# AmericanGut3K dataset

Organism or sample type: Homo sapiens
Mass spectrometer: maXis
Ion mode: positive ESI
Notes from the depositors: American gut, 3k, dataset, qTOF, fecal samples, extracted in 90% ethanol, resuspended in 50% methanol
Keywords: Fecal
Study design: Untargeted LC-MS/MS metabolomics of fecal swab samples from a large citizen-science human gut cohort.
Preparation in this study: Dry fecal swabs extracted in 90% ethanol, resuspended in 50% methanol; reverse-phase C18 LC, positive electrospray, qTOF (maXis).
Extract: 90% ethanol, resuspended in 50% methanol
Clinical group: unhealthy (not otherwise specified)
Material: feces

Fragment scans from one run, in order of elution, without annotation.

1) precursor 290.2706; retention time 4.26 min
peakList = [(79.049,52),(88.078,66),(95.082,66),(141.090,46),(147.107,66),(149.023,48),(151.114,54),(152.113,78),(162.094,90),(179.017,60),(213.137,48),(219.190,68),(228.229,174),(290.267,999)]

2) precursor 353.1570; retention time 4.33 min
peakList = [(95.044,71),(133.101,161),(151.110,92),(173.097,87),(175.109,71),(188.111,63),(222.130,59),(233.109,114),(235.136,109),(293.139,198),(308.123,61),(342.195,56),(351.214,176),(353.158,999)]

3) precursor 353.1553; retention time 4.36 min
peakList = [(83.046,77),(93.071,103),(95.083,80),(113.092,91),(133.065,82),(142.070,74),(151.111,106),(173.898,94),(233.119,100),(296.792,82),(334.215,121),(351.178,85),(351.216,165),(353.158,999)]

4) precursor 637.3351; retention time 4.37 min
peakList = [(183.147,95),(198.120,115),(225.143,112),(259.141,127),(260.145,190),(265.175,113),(288.168,160),(353.199,152),(382.183,85),(399.197,152),(427.200,509),(581.080,83),(609.345,123),(637.333,999)]

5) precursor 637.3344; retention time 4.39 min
peakList = [(168.099,110),(213.143,139),(222.114,293),(259.144,232),(303.177,123),(344.879,119),(353.194,265),(382.194,146),(399.204,331),(411.176,128),(427.197,392),(428.201,223),(512.283,179),(637.334,999)]

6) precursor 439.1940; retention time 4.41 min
peakList = [(77.005,390),(133.104,341),(183.088,426),(198.018,353),(229.050,353),(255.092,451),(279.149,621),(298.163,414),(319.151,999),(377.156,402),(379.093,426),(379.176,585),(405.237,366),(437.186,475)]

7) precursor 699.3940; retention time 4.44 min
peakList = [(133.084,216),(174.088,100),(175.097,152),(192.099,201),(210.107,224),(264.124,131),(282.137,252),(335.197,134),(379.223,100),(403.187,106),(407.218,999),(408.236,144),(431.219,100),(588.861,111)]

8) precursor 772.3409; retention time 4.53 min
peakList = [(132.108,171),(133.024,129),(141.057,117),(177.107,153),(193.049,360),(385.091,999),(385.914,117),(386.101,192),(429.122,819),(430.120,192),(595.346,204),(649.300,144),(755.331,159),(772.339,681)]

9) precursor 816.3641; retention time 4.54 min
peakList = [(125.057,111),(133.084,382),(193.051,446),(237.074,136),(253.169,144),(385.091,999),(386.086,299),(402.141,119),(429.123,603),(464.262,119),(473.141,199),(484.196,122),(801.355,122),(816.367,564)]

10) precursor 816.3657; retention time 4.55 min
peakList = [(89.059,167),(177.117,119),(193.049,156),(281.099,257),(385.091,999),(386.093,403),(387.098,185),(429.120,432),(430.121,167),(473.148,146),(510.317,135),(799.342,215),(813.318,117),(816.368,721)]

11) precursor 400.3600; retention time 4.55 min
peakList = [(132.996,51),(136.120,59),(145.097,51),(147.113,54),(171.067,47),(177.127,54),(247.113,57),(247.898,46),(324.140,47),(357.000,51),(375.192,47),(377.000,56),(398.344,79),(400.357,999)]

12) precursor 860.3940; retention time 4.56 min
peakList = [(133.082,343),(193.046,250),(219.060,147),(341.061,156),(359.073,119),(385.091,999),(386.085,137),(429.120,646),(473.146,190),(474.151,190),(517.172,119),(843.361,184),(844.372,144),(860.383,481)]

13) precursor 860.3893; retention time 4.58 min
peakList = [(89.057,181),(133.079,179),(312.166,162),(315.174,212),(341.066,352),(359.078,140),(385.091,999),(387.093,137),(429.120,572),(430.128,220),(473.143,187),(605.248,134),(830.781,140),(860.391,539)]

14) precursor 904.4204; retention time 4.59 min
peakList = [(193.047,279),(221.133,165),(237.073,120),(307.121,126),(341.067,140),(353.234,182),(385.091,999),(386.114,198),(429.115,529),(430.133,162),(473.143,214),(517.177,182),(665.200,143),(904.427,733)]

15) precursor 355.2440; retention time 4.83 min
peakList = [(93.068,33),(131.086,32),(141.124,27),(151.074,33),(169.111,33),(193.040,37),(212.115,31),(217.197,33),(301.212,27),(337.215,42),(353.203,39),(353.227,47),(353.299,42),(355.247,999)]

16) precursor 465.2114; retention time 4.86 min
peakList = [(145.096,138),(177.118,132),(204.150,103),(207.139,154),(285.150,100),(287.169,97),(347.180,178),(385.224,100),(388.201,159),(405.184,97),(406.189,127),(431.278,100),(461.235,113),(465.212,999)]

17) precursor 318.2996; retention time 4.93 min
peakList = [(137.058,166),(140.981,42),(149.126,44),(155.176,49),(163.182,51),(169.121,46),(180.145,41),(193.120,55),(239.157,113),(256.263,305),(282.251,53),(284.284,62),(303.704,56),(318.301,999)]

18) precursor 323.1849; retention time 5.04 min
peakList = [(81.068,243),(95.086,101),(123.115,529),(124.119,283),(221.125,123),(244.162,341),(245.159,81),(263.163,174),(264.164,101),(265.139,174),(321.165,269),(321.201,118),(321.255,95),(323.185,999)]

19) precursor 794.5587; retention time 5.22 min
peakList = [(147.117,46),(307.242,47),(325.252,330),(326.253,73),(335.238,44),(353.249,109),(371.258,908),(372.259,282),(389.268,573),(390.273,221),(406.293,972),(407.299,255),(411.250,999),(412.254,91)]

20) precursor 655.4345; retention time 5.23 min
peakList = [(98.985,228),(145.100,76),(199.144,71),(213.163,133),(307.240,77),(325.252,542),(326.255,105),(353.247,153),(357.147,86),(371.257,999),(372.259,237),(389.269,330),(653.286,74),(655.429,88)]

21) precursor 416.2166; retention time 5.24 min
peakList = [(107.083,69),(119.085,999),(120.088,156),(129.054,42),(133.063,34),(135.079,153),(135.115,35),(221.155,53)]

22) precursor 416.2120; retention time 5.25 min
peakList = [(107.089,32),(119.084,999),(120.088,107),(121.094,38),(133.062,38),(135.079,169),(221.151,44),(281.134,50)]

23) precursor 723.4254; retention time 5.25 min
peakList = [(199.145,32),(230.245,39),(337.232,181),(371.259,75),(373.273,30),(411.249,999),(412.252,271),(413.261,91),(429.273,32),(585.300,35)]

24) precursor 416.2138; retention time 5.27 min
peakList = [(118.084,35),(119.084,999),(120.087,154),(129.056,34),(133.064,64),(135.078,156),(159.115,41),(161.127,39),(281.184,43),(416.219,82)]

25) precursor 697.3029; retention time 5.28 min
peakList = [(95.048,59),(173.097,56),(197.138,91),(255.174,56),(316.198,63),(517.244,107),(550.915,60),(577.219,67),(577.268,96),(578.269,77),(626.757,67),(637.289,143),(638.289,155),(697.306,999)]

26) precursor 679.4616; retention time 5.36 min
peakList = [(127.149,20),(177.107,22),(239.167,20),(272.181,22),(335.166,108),(351.195,26),(357.138,33),(408.299,20),(442.990,21),(557.282,28),(559.296,23),(561.283,20),(676.491,23),(679.461,999)]

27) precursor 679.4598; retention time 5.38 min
peakList = [(121.103,20),(145.097,35),(175.128,23),(176.114,20),(177.138,21),(245.948,21),(318.175,23),(335.165,34),(353.173,32),(407.301,21),(556.271,21),(675.412,25),(676.512,25),(679.461,999)]

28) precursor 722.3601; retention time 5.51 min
peakList = [(145.101,331),(159.114,367),(169.103,360),(225.162,733),(283.202,476),(285.184,999),(345.202,355),(425.224,293),(643.333,609),(645.307,775),(646.309,301),(665.314,290),(720.393,352),(722.369,582)]

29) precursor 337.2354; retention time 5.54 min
peakList = [(79.051,39),(93.064,56),(99.115,42),(123.117,59),(138.130,46),(151.106,51),(247.163,42),(248.156,46),(256.123,64),(277.134,59),(278.147,41),(290.099,46),(335.212,49),(337.232,999)]

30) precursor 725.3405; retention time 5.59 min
peakList = [(109.103,86),(133.089,92),(169.098,107),(172.122,82),(181.099,86),(225.160,201),(465.281,73),(545.267,143),(605.292,147),(645.315,103),(665.316,274),(666.303,76),(722.368,80),(725.333,999)]

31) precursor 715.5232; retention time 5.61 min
peakList = [(115.073,311),(117.089,579),(143.086,161),(147.081,192),(175.132,999),(207.114,171),(231.157,180),(233.170,350),(291.216,347),(371.164,558),(372.165,238),(389.189,146),(713.345,277),(715.530,241)]

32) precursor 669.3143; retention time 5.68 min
peakList = [(344.219,81),(345.204,68),(369.205,80),(429.218,64),(487.265,60),(489.243,93),(549.267,68),(550.278,72),(607.306,205),(608.309,105),(609.290,248),(610.323,67),(667.326,635),(669.312,999)]

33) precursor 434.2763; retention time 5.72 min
peakList = [(95.084,388),(121.099,319),(135.118,392),(175.143,199),(177.162,999),(217.195,349),(235.202,398),(237.185,285),(297.204,584),(355.246,309),(357.226,607),(358.235,226),(377.230,232),(432.292,202)]

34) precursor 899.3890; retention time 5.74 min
peakList = [(155.076,135),(185.128,180),(189.126,129),(199.148,156),(203.136,160),(277.197,229),(278.195,144),(338.219,175),(398.224,196),(818.413,268),(839.378,298),(895.442,162),(897.412,770),(899.396,999)]

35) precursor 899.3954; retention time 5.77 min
peakList = [(133.082,92),(145.102,92),(155.066,88),(213.163,86),(221.129,93),(277.196,125),(337.210,194),(397.239,170),(458.253,99),(837.351,99),(837.407,116),(839.364,149),(897.416,411),(899.386,999)]

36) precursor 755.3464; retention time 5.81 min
peakList = [(133.086,126),(171.114,167),(313.215,92),(513.270,72),(515.259,71),(573.306,96),(633.322,122),(635.309,150),(693.339,291),(694.355,97),(695.332,271),(696.316,116),(753.369,662),(755.348,999)]

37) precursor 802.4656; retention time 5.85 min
peakList = [(133.086,125),(225.164,142),(272.131,133),(313.274,240),(377.224,222),(415.230,148),(433.196,175),(433.234,457),(476.273,999),(477.274,382),(757.347,130),(799.448,133),(799.519,127),(800.411,127)]

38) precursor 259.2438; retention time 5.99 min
peakList = [(212.238,85),(230.247,999),(231.248,112),(232.254,45),(240.232,400),(241.235,90),(259.245,247)]

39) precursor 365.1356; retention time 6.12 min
peakList = [(123.074,52),(147.113,61),(151.096,52),(194.050,45),(195.117,92),(275.226,52),(283.096,68),(293.206,45),(311.146,92),(345.225,61),(349.268,50),(363.183,97),(363.221,47),(365.133,999)]

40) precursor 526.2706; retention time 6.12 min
peakList = [(119.086,180),(133.098,117),(147.114,201),(155.099,101),(177.111,105),(203.178,999),(204.177,102),(345.202,160),(405.223,249),(465.243,529),(466.243,140),(523.286,284),(524.287,140),(526.269,602)]

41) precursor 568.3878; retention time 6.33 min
peakList = [(89.059,999),(121.064,459),(133.084,885),(165.090,297),(177.110,461),(221.140,260),(227.199,752),(247.205,381),(291.232,407),(559.880,676),(560.377,418),(562.349,327),(565.297,416),(568.389,460)]

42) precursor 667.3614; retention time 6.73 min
peakList = [(133.085,67),(325.272,67),(427.282,55),(487.305,98),(488.309,40),(547.322,87),(548.340,43),(605.371,40),(607.346,237),(608.350,86),(664.473,76),(665.331,49),(665.392,284),(667.365,999)]

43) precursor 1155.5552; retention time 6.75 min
peakList = [(171.113,95),(195.117,76),(795.423,61),(855.462,78),(915.486,98),(975.491,107),(976.491,61),(1035.524,115),(1094.568,66),(1095.544,149),(1096.546,104),(1152.611,84),(1153.586,542),(1155.563,999)]

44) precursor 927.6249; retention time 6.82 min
peakList = [(89.058,45),(133.084,42),(177.114,37),(625.370,23),(745.429,30),(865.460,57),(866.464,29),(923.490,45),(923.670,132),(924.439,23),(924.505,48),(924.684,93),(925.485,289),(927.625,999)]

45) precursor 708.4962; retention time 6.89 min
peakList = [(89.058,23),(255.230,52),(705.438,15),(705.545,24),(706.505,23),(708.498,999)]

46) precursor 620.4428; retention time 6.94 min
peakList = [(245.934,35),(247.931,28),(248.914,28),(255.229,42),(267.938,33),(269.937,31),(331.956,38),(393.968,40),(413.975,38),(475.992,34),(477.988,41),(540.004,117),(558.017,39),(620.442,999)]

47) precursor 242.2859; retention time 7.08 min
peakList = [(85.100,20),(140.151,8),(184.178,9),(242.282,999)]

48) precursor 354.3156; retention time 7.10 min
peakList = [(77.005,165),(90.048,184),(99.064,267),(114.088,141),(123.114,131),(213.163,150),(291.001,179),(303.305,131),(308.127,160),(314.294,165),(331.298,606),(332.312,131),(338.344,999),(354.316,485)]

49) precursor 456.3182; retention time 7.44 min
peakList = [(85.098,245),(89.057,422),(133.082,999),(137.126,166),(166.089,249),(177.110,288),(188.101,324),(199.124,213),(200.125,166),(237.104,162),(254.143,375),(270.244,174),(283.260,588),(333.193,178)]

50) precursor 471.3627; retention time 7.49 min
peakList = [(87.042,126),(89.060,188),(99.079,168),(102.066,104),(159.089,126),(201.157,93),(205.097,247),(213.172,90),(227.154,90),(322.315,118),(415.247,93),(435.167,90),(468.309,98),(471.359,999)]

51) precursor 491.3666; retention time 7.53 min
peakList = [(89.059,222),(102.053,74),(133.083,58),(194.120,115),(213.211,69),(221.135,69),(283.140,62),(283.171,59),(283.263,999),(284.264,107),(309.279,55),(333.203,66),(391.245,69),(491.367,117)]

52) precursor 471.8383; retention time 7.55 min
peakList = [(89.058,214),(120.964,36),(121.100,50),(124.115,44),(133.083,123),(155.101,50),(205.095,41),(236.156,36),(238.154,39),(257.246,40),(284.274,36),(469.315,999),(470.250,38),(470.320,240)]

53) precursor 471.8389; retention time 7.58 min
peakList = [(89.057,297),(101.094,125),(133.084,191),(145.123,207),(177.110,176),(189.147,141),(221.138,178),(283.262,106),(322.317,112),(340.204,130),(353.297,103),(469.315,999),(470.315,407),(471.839,383)]

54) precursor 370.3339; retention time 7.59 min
peakList = [(85.975,70),(86.094,466),(132.070,70),(132.101,999),(133.086,73),(176.151,107),(239.236,53),(246.143,93),(354.332,63),(370.334,596)]

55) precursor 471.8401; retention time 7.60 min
peakList = [(83.084,93),(89.058,206),(99.117,67),(146.091,74),(155.099,81),(178.112,86),(282.174,69),(283.260,115),(316.219,79),(351.198,72),(377.207,72),(435.295,70),(469.314,999),(470.324,165)]

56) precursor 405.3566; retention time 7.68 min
peakList = [(89.058,412),(99.114,122),(107.071,82),(133.084,464),(151.096,76),(177.114,71),(195.121,559),(196.126,66),(211.236,47),(283.262,999),(284.265,166),(361.331,41),(389.328,46),(405.358,704)]

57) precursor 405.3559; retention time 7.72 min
peakList = [(89.059,657),(95.087,60),(99.114,58),(109.106,77),(133.087,232),(177.112,124),(195.119,574),(196.125,112),(239.036,54),(283.264,807),(284.263,60),(299.287,82),(403.326,62),(405.359,999)]

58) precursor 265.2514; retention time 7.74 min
peakList = [(81.067,75),(83.085,97),(93.067,62),(95.088,78),(97.099,67),(111.114,75),(149.134,83),(151.146,78),(153.128,62),(163.142,89),(206.159,67),(247.240,143),(263.075,78),(265.253,999)]

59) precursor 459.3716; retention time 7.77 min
peakList = [(89.056,101),(107.082,61),(109.099,72),(111.115,86),(123.112,78),(139.151,64),(147.120,88),(151.145,63),(167.179,118),(221.136,98),(309.276,999),(310.283,153),(311.281,63),(441.372,87)]

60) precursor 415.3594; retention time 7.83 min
peakList = [(119.084,67),(125.132,95),(135.115,59),(151.074,999),(152.077,170),(165.091,78),(177.089,63),(191.107,221),(192.105,82),(273.216,49),(309.280,47),(310.288,74),(413.251,44),(413.337,43)]

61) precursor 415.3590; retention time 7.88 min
peakList = [(97.101,166),(111.118,63),(130.084,47),(151.073,999),(152.073,64),(175.116,38),(176.081,47),(177.085,93),(191.102,209),(192.117,49),(239.234,47),(273.224,56),(309.279,57),(317.253,38)]

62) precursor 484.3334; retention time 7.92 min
peakList = [(83.083,179),(95.082,140),(133.094,88),(144.061,86),(232.130,125),(283.258,71),(311.292,999),(312.303,101),(351.207,130),(377.202,79),(473.771,83),(481.344,86),(482.349,93),(482.396,373)]

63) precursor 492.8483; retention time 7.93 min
peakList = [(85.099,52),(89.058,244),(99.118,62),(117.092,64),(133.085,292),(177.110,142),(247.216,55),(267.269,98),(297.276,234),(298.281,93),(301.221,57),(311.293,999),(312.297,224),(377.221,55)]

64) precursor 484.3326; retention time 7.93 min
peakList = [(83.089,50),(89.060,109),(95.087,98),(133.073,60),(166.087,75),(223.125,53),(311.294,999),(312.293,71),(313.309,53),(458.483,54),(481.360,53),(482.349,78),(482.396,202),(484.339,51)]

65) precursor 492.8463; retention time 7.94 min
peakList = [(89.058,241),(95.084,77),(123.119,53),(133.085,82),(175.092,54),(177.109,91),(194.121,52),(211.135,62),(221.147,53),(297.277,398),(298.275,69),(311.294,999),(312.298,211),(367.222,53)]

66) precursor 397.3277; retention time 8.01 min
peakList = [(76.038,59),(83.084,75),(145.098,43),(150.137,43),(185.128,65),(194.124,45),(218.160,51),(265.154,81),(281.227,45),(290.095,49),(350.348,43),(381.387,63),(395.341,47),(397.329,999)]

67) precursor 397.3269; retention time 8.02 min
peakList = [(95.084,110),(109.101,37),(173.135,71),(220.216,45),(267.710,57),(268.273,39),(271.244,35),(321.815,43),(324.145,41),(329.826,47),(353.232,65),(354.204,41),(393.196,51),(397.328,999)]

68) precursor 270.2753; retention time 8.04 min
peakList = [(141.149,117),(268.307,86),(270.278,999)]

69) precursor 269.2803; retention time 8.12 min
peakList = [(84.082,999),(85.102,363),(97.100,708),(123.116,672),(158.152,436),(181.194,509),(251.203,581)]

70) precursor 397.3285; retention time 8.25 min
peakList = [(137.056,22),(161.100,29),(167.061,30),(187.077,18),(206.810,46),(252.098,19),(256.260,26),(323.280,17),(369.170,18),(395.251,19),(395.310,406),(395.371,25),(397.327,999)]

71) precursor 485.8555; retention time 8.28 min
peakList = [(89.058,69),(133.084,94),(177.110,61),(483.365,999)]

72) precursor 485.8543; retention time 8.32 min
peakList = [(83.082,200),(89.057,423),(102.066,235),(133.085,999),(144.076,251),(155.099,215),(166.093,200),(177.110,533),(188.103,215),(210.115,223),(221.137,282),(351.192,709),(477.346,333),(483.378,764)]

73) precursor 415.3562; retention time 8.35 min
peakList = [(121.067,66),(121.102,96),(123.118,110),(137.055,52),(137.132,66),(147.115,85),(151.150,55),(159.115,87),(177.134,77),(247.243,69),(322.737,82),(397.348,80),(400.324,126),(415.358,999)]

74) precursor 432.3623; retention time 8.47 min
peakList = [(87.046,85),(98.982,999),(116.992,100),(151.053,96),(164.079,78),(191.107,347),(192.108,125),(198.989,76),(267.172,98),(412.363,89),(430.288,91),(430.333,85),(430.380,76),(432.360,236)]

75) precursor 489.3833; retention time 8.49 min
peakList = [(89.058,121),(95.082,53),(149.020,43),(171.828,44),(249.255,37),(311.254,43),(311.295,999),(312.305,80),(325.320,47),(351.325,39),(487.323,76),(487.355,133),(487.415,53)]

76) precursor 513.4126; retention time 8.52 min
peakList = [(511.361,392),(513.413,999)]

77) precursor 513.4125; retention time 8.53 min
peakList = [(511.360,262),(513.412,999)]

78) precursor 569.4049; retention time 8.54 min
peakList = [(81.031,37),(87.042,44),(115.110,65),(117.090,109),(173.152,159),(185.134,42),(211.146,31),(214.157,55),(231.191,39),(233.173,41),(282.282,33),(311.306,44),(567.452,34),(569.402,999)]

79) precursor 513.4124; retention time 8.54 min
peakList = [(511.361,192),(513.412,999)]

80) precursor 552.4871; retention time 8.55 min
peakList = [(85.099,59),(89.058,279),(101.094,64),(117.088,39),(133.084,149),(145.118,43),(157.099,42),(175.145,48),(177.110,149),(283.174,79),(535.455,567),(536.455,95),(537.453,45),(552.483,999)]

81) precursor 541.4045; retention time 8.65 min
peakList = [(109.106,48),(117.092,89),(145.091,45),(158.120,37),(179.175,42),(282.279,50),(284.297,34),(308.216,46),(311.290,57),(466.775,42),(478.479,50),(538.382,121),(538.880,93),(541.405,999)]

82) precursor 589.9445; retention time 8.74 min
peakList = [(87.042,96),(115.111,292),(117.089,999),(118.092,111),(144.103,99),(160.129,73),(173.150,502),(175.131,236),(233.172,290),(310.307,189),(311.295,213),(337.754,84),(339.321,243),(588.423,75)]

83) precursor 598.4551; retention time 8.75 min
peakList = [(81.031,550),(99.080,201),(115.110,999),(117.087,201),(133.085,246),(173.153,848),(175.128,201),(185.134,374),(214.151,213),(231.195,289),(233.171,206),(279.231,213),(340.329,615),(595.486,244)]

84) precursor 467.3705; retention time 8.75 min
peakList = [(81.074,81),(89.055,59),(93.068,75),(111.115,96),(121.102,63),(133.082,54),(166.061,56),(185.173,69),(191.177,52),(207.188,56),(285.275,65),(341.331,105),(447.400,67),(467.372,999)]

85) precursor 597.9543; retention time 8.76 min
peakList = [(115.111,801),(117.090,263),(173.153,999),(175.134,263),(185.133,345),(214.153,235),(231.192,450),(233.177,156),(243.174,224),(311.301,614),(339.321,495),(340.327,161),(594.488,170),(595.504,164)]

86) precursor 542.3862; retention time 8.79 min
peakList = [(81.031,999),(109.098,537),(117.089,746),(142.026,940),(199.132,686),(248.161,567),(264.194,582),(283.267,820),(285.278,537),(373.083,537),(505.332,611),(535.892,522),(540.423,850),(540.539,582)]

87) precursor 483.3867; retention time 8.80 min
peakList = [(135.122,72),(149.094,134),(177.161,123),(208.200,107),(227.180,78),(236.238,139),(264.265,110),(265.274,103),(423.371,170),(464.442,112),(465.380,90),(480.322,123),(480.553,220),(483.385,999)]

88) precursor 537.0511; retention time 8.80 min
peakList = [(87.043,365),(115.080,98),(117.091,122),(175.132,162),(230.079,93),(239.146,90),(255.153,113),(281.297,174),(282.202,110),(282.280,999),(283.281,96),(300.067,93),(312.302,116),(534.370,139)]

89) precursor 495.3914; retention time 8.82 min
peakList = [(86.908,39),(95.087,40),(98.983,999),(116.994,45),(139.147,31),(267.172,40),(291.200,31),(435.369,152),(436.360,49),(447.240,31),(457.349,85),(492.524,37),(493.567,36)]

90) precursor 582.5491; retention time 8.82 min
peakList = [(117.090,72),(125.103,59),(185.190,75),(206.049,61),(249.269,56),(252.269,76),(264.268,999),(265.271,124),(282.281,98),(283.292,72),(562.517,109),(564.535,301),(565.545,165),(579.435,70)]

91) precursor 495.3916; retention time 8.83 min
peakList = [(98.983,999),(267.168,170),(268.169,46),(435.358,169),(457.341,40)]
